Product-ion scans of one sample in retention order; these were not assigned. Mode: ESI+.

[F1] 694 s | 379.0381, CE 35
310.980; 1000 / 309.984; 317

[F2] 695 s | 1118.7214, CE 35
816.518; 1000

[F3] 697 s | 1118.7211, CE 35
487.701; 1000

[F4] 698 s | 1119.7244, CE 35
1087.044; 1000 / 971.046; 182 / 880.380; 637 / 612.638; 374

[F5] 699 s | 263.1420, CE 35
132.099; 1000

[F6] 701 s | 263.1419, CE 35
132.084; 1000 / 86.224; 81

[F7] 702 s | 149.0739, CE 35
133.036; 591 / 132.063; 1000 / 131.036; 93

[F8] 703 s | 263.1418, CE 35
132.102; 1000 / 86.147; 84

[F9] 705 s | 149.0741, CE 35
133.036; 185 / 132.030; 1000 / 121.154; 36

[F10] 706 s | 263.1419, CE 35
132.105; 1000 / 86.132; 76

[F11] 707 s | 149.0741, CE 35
133.059; 820 / 132.095; 1000 / 121.039; 108

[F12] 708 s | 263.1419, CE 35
132.115; 1000 / 86.119; 76

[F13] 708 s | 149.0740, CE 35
133.100; 91 / 132.027; 1000

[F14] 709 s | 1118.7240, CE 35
668.311; 1000

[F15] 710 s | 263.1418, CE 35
132.125; 1000 / 86.115; 78

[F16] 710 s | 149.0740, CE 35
133.065; 58 / 132.040; 1000

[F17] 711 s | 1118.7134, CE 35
406.615; 1000

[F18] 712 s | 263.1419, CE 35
132.119; 1000 / 86.209; 70

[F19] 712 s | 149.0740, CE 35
133.153; 60 / 132.127; 1000

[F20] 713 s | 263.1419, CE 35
132.081; 1000 / 86.128; 73

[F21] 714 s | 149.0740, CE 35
133.141; 587 / 132.109; 1000 / 131.162; 91

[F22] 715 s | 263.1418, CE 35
132.147; 1000 / 86.234; 71

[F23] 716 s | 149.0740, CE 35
133.038; 733 / 132.044; 1000 / 131.136; 86

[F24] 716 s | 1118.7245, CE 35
877.520; 1000

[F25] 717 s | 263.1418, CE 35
132.121; 1000 / 86.186; 80

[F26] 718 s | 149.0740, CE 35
132.038; 1000

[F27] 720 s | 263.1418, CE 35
132.160; 1000 / 86.161; 78

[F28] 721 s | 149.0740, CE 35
133.156; 1000 / 132.090; 706 / 131.145; 161 / 107.104; 48

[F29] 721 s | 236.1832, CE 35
219.205; 53 / 218.205; 1000 / 207.959; 34 / 166.159; 186

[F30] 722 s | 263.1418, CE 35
132.148; 1000 / 86.127; 95

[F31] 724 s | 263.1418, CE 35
132.135; 1000 / 86.170; 91

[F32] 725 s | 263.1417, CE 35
132.098; 1000 / 86.230; 85

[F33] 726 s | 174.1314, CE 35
165.160; 116 / 157.170; 479 / 156.169; 1000 / 154.018; 30 / 146.119; 149 /
132.135; 332 / 118.085; 102 / 114.125; 254 / 102.119; 41 / 90.038; 42

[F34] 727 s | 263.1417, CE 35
132.126; 1000 / 86.174; 83

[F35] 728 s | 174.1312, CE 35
157.190; 423 / 156.129; 1000 / 146.183; 245 / 137.901; 92 / 132.116; 709 /
131.138; 109 / 130.009; 308 / 108.862; 40 / 62.014; 83

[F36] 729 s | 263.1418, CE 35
132.160; 1000 / 86.205; 59

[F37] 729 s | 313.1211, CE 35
182.059; 1000

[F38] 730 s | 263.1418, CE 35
132.119; 1000 / 86.180; 76

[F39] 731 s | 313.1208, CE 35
182.142; 1000

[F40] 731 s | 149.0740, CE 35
132.075; 1000

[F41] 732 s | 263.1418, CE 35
132.095; 1000 / 86.168; 70

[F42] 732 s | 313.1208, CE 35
182.101; 1000

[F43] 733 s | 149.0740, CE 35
132.051; 1000

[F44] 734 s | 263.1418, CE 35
132.125; 1000 / 86.237; 62

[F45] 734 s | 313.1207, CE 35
182.051; 1000

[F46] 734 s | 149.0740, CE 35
132.054; 1000

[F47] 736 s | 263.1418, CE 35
244.929; 1000 / 230.879; 100 / 221.988; 142 / 217.069; 74 / 206.028; 146 /
132.909; 361 / 87.108; 89

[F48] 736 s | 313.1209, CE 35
182.068; 1000

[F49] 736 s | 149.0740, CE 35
132.048; 1000

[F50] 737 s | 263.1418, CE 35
132.123; 1000 / 86.272; 56

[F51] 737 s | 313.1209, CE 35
182.086; 1000

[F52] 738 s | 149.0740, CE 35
133.176; 33 / 132.056; 1000

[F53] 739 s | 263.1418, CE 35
132.107; 1000 / 86.199; 61

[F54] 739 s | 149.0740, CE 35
132.056; 1000

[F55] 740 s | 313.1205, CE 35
182.070; 1000

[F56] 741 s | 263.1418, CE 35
132.106; 1000 / 86.134; 65

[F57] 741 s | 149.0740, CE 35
133.055; 129 / 132.054; 1000

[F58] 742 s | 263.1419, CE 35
132.097; 1000 / 86.201; 66

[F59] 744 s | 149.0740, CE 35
133.081; 220 / 132.022; 1000

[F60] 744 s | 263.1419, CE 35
132.120; 1000 / 86.229; 62

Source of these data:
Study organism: Brassica oleracea var. capitata
Instrument: LTQ-FT (Thermo Fisher Scientific)
Sample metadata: tissue: leaf; cultivar: Kanpachi; organism: Brassica oleracea var. capitata
Title: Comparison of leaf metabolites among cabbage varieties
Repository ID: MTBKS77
